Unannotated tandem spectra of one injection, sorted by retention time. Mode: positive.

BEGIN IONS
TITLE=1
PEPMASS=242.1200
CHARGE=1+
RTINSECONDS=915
151.9890 28
166.1125 13
169.1694 37
182.1176 38
185.1136 12
196.0281 17
200.1517 39
214.1740 12
224.0997 100
225.1945 67
END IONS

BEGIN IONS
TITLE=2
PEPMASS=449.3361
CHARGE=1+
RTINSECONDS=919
109.1001 15
116.9418 11
123.1162 16
226.8907 11
269.7486 15
312.9012 12
328.8339 100
364.7975 18
369.3552 12
431.3313 11
END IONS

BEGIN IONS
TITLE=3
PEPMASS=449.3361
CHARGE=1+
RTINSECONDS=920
141.0901 13
290.0735 20
291.2370 11
364.8786 11
389.1500 53
413.2821 13
430.0993 45
431.2991 100
432.1411 21
440.2671 20
END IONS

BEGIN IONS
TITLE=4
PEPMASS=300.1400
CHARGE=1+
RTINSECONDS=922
133.0589 10
167.8445 16
177.0762 13
191.9670 12
240.9572 29
254.3125 11
263.0857 10
272.2011 11
282.2477 48
283.1971 100
END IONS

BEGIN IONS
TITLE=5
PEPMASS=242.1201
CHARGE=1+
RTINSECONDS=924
80.9671 8
118.0186 20
175.1035 8
182.1041 40
197.1157 12
200.1912 26
205.9818 8
214.0997 7
224.2025 100
225.2210 36
END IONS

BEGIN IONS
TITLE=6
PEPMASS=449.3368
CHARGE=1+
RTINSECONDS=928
109.1003 18
123.1171 25
128.9538 21
129.1511 16
207.9687 12
328.8335 100
337.2325 32
430.7855 14
431.3401 18
432.1582 21
END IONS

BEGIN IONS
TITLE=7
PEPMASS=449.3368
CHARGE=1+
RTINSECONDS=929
140.9413 12
337.2300 11
361.1206 15
363.9588 9
365.0049 10
389.2255 38
391.2812 14
413.2179 17
431.2393 100
432.1768 20
END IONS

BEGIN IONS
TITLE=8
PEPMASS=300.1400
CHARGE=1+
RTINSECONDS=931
155.0142 4
159.0582 6
164.9367 7
240.0747 10
264.2580 10
268.1839 8
282.1574 36
283.0922 53
284.0097 8
300.1426 100
END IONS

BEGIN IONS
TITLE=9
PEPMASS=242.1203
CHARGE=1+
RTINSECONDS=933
113.0365 16
163.9442 17
169.0897 27
182.1999 49
183.9930 33
196.1036 15
200.0215 21
206.2297 25
224.0971 71
225.0870 100
END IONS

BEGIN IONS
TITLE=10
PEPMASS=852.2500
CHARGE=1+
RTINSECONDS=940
355.0189 40
356.0646 18
357.0437 26
372.9644 10
431.1053 10
445.1617 13
447.0691 13
505.1157 16
816.3143 25
817.1262 100
END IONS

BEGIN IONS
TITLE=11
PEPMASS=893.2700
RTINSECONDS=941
323.6946 18
591.6020 19
643.4756 30
805.3788 18
808.2249 100
823.1393 32
864.6486 29
872.6943 22
874.7358 26
875.5737 67
END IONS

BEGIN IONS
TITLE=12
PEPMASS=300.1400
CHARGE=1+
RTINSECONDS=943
122.9803 23
167.1340 11
208.0846 15
223.1806 9
240.0184 9
241.9931 9
245.1222 17
258.1929 11
282.1052 41
283.1974 100
END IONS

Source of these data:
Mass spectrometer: LTQ Velos ETD
Method: lipidomics LC-MS/MS positive mode
Run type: blank
Title: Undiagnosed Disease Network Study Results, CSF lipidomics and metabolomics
